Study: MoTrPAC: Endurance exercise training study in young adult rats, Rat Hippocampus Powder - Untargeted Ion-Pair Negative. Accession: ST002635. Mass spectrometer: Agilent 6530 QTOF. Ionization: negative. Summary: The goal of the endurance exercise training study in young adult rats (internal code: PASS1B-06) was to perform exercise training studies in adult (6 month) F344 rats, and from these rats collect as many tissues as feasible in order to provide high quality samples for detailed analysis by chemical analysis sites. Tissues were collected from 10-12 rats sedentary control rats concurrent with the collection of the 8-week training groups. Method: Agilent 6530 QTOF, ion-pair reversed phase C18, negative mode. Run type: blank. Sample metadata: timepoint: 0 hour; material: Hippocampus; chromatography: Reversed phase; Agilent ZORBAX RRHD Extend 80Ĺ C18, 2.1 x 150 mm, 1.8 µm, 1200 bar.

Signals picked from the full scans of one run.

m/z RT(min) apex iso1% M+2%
456.930 7.69 8.3e2 - -
595.992 7.69 8.0e2 - -
536.914 7.69 7.6e2 - -
753.978 7.69 7.5e2 - -
461.193 7.69 7.4e2 - -
589.978 7.70 1.9e3 - -
542.194 7.70 1.8e3 - -
606.979 7.70 1.7e3 - -
383.986 7.70 1.1e3 - -
448.998 7.70 1.0e3 - -
742.170 7.70 9.5e2 - -
665.963 7.70 9.4e2 - -
431.051 7.70 8.8e2 - -
492.939 7.70 8.3e2 - -
633.029 7.70 8.2e2 - -
100.934 7.72 2.1e3 - -
576.943 7.72 1.7e3 - -
640.956 7.72 1.4e3 - -
486.974 7.72 1.2e3 - -
557.126 7.72 1.2e3 - -
631.967 7.72 1.1e3 - -
788.948 7.72 1.1e3 - -
441.032 7.72 1.1e3 - -
473.149 7.72 9.7e2 - -
635.012 7.72 9.7e2 - -
470.032 7.72 9.7e2 - -
538.939 7.72 9.4e2 - -
458.969 7.72 9.4e2 - -
418.965 7.72 8.1e2 - -
460.910 7.72 8.0e2 - -
666.952 7.72 7.8e2 - -
624.195 7.72 7.7e2 - -
800.927 7.72 7.0e2 - -
698.933 7.74 1.9e3 - -
553.006 7.74 1.3e3 - -
636.150 7.74 1.3e3 - -
792.995 7.74 1.3e3 - -
624.942 7.74 1.2e3 - -
474.145 7.74 1.2e3 - -
472.002 7.74 1.1e3 - -
566.975 7.74 1.0e3 - -
588.994 7.74 1.0e3 - -
822.937 7.74 9.5e2 - -
596.134 7.74 9.4e2 - -
834.990 7.74 9.0e2 - -
590.995 7.74 7.8e2 - -
681.968 7.74 7.8e2 - -
730.968 7.74 7.4e2 - -
754.125 7.74 7.2e2 - -
467.021 7.75 1.8e3 - -
660.168 7.75 1.6e3 - -
518.953 7.75 1.5e3 - -
476.962 7.75 1.2e3 - -
646.975 7.75 1.1e3 - -
539.152 7.75 1.1e3 - -
583.960 7.75 1.1e3 - -
427.015 7.75 1.0e3 - -
768.977 7.75 9.7e2 - -
359.030 7.75 9.5e2 - -
381.164 7.75 9.3e2 - -
667.935 7.75 7.4e2 - -
744.990 7.77 1.3e3 - -
663.143 7.77 1.1e3 - -
713.967 7.77 8.4e2 - -
443.945 7.77 8.0e2 - -
594.923 7.77 7.7e2 - -
483.961 7.79 1.5e3 - -
343.969 7.79 1.2e3 - -
601.936 7.79 9.7e2 - -
467.961 7.79 9.6e2 - -
119.034 7.79 9.3e2 - -
581.137 7.79 9.2e2 - -
401.955 7.79 8.8e2 - -
133.923 7.79 7.6e2 - -
475.121 7.80 1.2e3 - -
525.950 7.80 1.2e3 - -
607.948 7.80 1.1e3 - -
982.010 7.80 1.1e3 - -
786.981 7.80 1.0e3 - -
519.933 7.80 9.3e2 - -
703.001 7.80 9.0e2 - -
629.992 7.80 7.6e2 - -
602.959 7.80 7.0e2 - -
425.972 7.82 2.0e3 - -
237.951 7.82 1.2e3 - -
485.958 7.84 1.1e3 - -
627.017 7.84 1.0e3 - -
592.950 7.84 7.9e2 - -
683.936 7.85 7.7e2 - -
707.950 7.85 7.5e2 - -
565.961 7.87 9.3e2 - -
640.959 7.87 8.1e2 - -
390.001 7.89 1.5e3 - -
583.961 7.89 8.4e2 - -
634.943 7.90 9.6e2 - -
625.947 7.92 8.5e2 - -
486.933 7.92 7.7e2 - -
674.951 7.94 9.3e2 - -
393.116 7.94 8.1e2 - -
319.953 7.94 7.6e2 - -
219.977 7.95 1.4e3 - -
383.984 7.95 1.4e3 - -
547.986 7.95 1.0e3 - -
510.947 7.95 8.8e2 - -
225.994 7.99 8.6e2 - -
428.945 7.99 7.7e2 - -
283.266 8.00 1.3e3 - -
243.899 8.00 1.2e3 - -
225.926 8.07 1.2e3 - -
549.964 8.10 8.3e2 - -
547.991 8.12 7.8e2 - -
284.267 8.14 9.0e2 - -
568.935 8.15 7.1e2 - -
485.954 8.20 8.3e2 - -
398.980 8.32 1.4e3 - -
425.972 8.35 1.3e3 - -
392.975 8.35 7.4e2 - -
538.996 8.40 7.0e2 - -
340.993 8.44 1.0e3 - -
316.921 8.44 7.0e2 - -
592.953 8.45 7.5e2 - -
214.180 8.47 1.0e3 - -
571.852 8.47 7.1e2 - -
390.001 8.49 1.1e3 - -
358.198 8.52 1.8e3 - -
100.933 8.54 8.8e2 - -
346.056 8.55 1.2e3 - -
132.924 8.57 1.8e3 - -
346.295 8.59 9.2e2 - -
376.210 8.59 7.6e2 - -
662.987 8.60 7.4e2 - -
214.183 8.62 7.1e2 - -
99.926 8.65 8.3e2 - -
234.975 8.70 9.5e2 - -
428.945 8.70 8.1e2 - -
141.017 8.72 1.6e3 - -
483.966 8.72 8.0e2 - -
692.089 8.72 7.5e2 - -
474.973 8.74 9.6e2 - -
633.126 8.74 7.1e2 - -
352.244 8.74 7.0e2 - -
255.233 8.75 1.6e3 - -
222.952 8.75 9.5e2 - -
513.989 8.75 8.3e2 - -
598.964 8.77 7.8e2 - -
480.986 8.79 8.2e2 - -
468.959 8.80 8.6e2 - -
214.181 8.80 7.2e2 - -
513.997 8.84 9.0e2 - -
299.006 8.85 1.0e3 - -
483.958 8.85 7.9e2 - -
305.022 8.87 1.0e3 - -
280.157 8.89 1.3e3 - -
401.898 8.89 1.1e3 - -
547.988 8.90 1.0e3 - -
87.045 8.95 8.0e2 - -
296.183 8.95 7.0e2 - -
472.005 9.00 8.8e2 - -
409.039 9.02 1.2e3 - -
362.003 9.05 8.2e2 - -
245.034 9.05 8.2e2 - -
418.033 9.07 7.6e2 - -
392.973 9.10 7.6e2 - -
316.920 9.12 7.1e2 - -
143.991 9.14 1.6e3 - -
415.056 9.14 7.6e2 - -
494.017 9.14 7.3e2 - -
451.030 9.15 1.1e3 - -
427.015 9.15 7.0e2 - -
491.043 9.17 9.0e2 - -
327.036 9.17 8.8e2 - -
996.740 9.17 7.0e2 - -
513.989 9.20 1.2e3 - -
486.875 9.22 1.3e3 - -
454.003 9.22 9.4e2 - -
965.998 9.25 1.4e3 - -
645.334 9.25 8.6e2 - -
505.000 9.35 1.4e3 - -
316.922 9.37 1.2e3 - -
124.984 9.43 1.5e3 - -
243.899 9.43 8.7e2 - -
326.193 9.48 1.3e3 - -
826.787 9.50 1.2e3 - -
112.986 9.52 1.3e3 - -
231.944 9.55 1.1e3 - -
352.247 9.55 7.8e2 - -
383.983 9.57 1.2e3 - -
589.977 9.57 7.9e2 - -
346.293 9.58 7.0e2 - -
401.899 9.60 1.2e3 - -
736.360 9.63 8.8e2 - -
571.854 9.65 1.5e3 - -
115.920 9.65 1.0e3 - -
733.389 9.65 9.4e2 - -
741.807 9.68 1.2e3 - -
545.011 9.68 9.9e2 - -
87.045 9.75 1.0e3 - -
370.280 9.75 8.9e2 - -
124.985 9.77 1.4e3 - -
219.979 9.77 7.8e2 - -
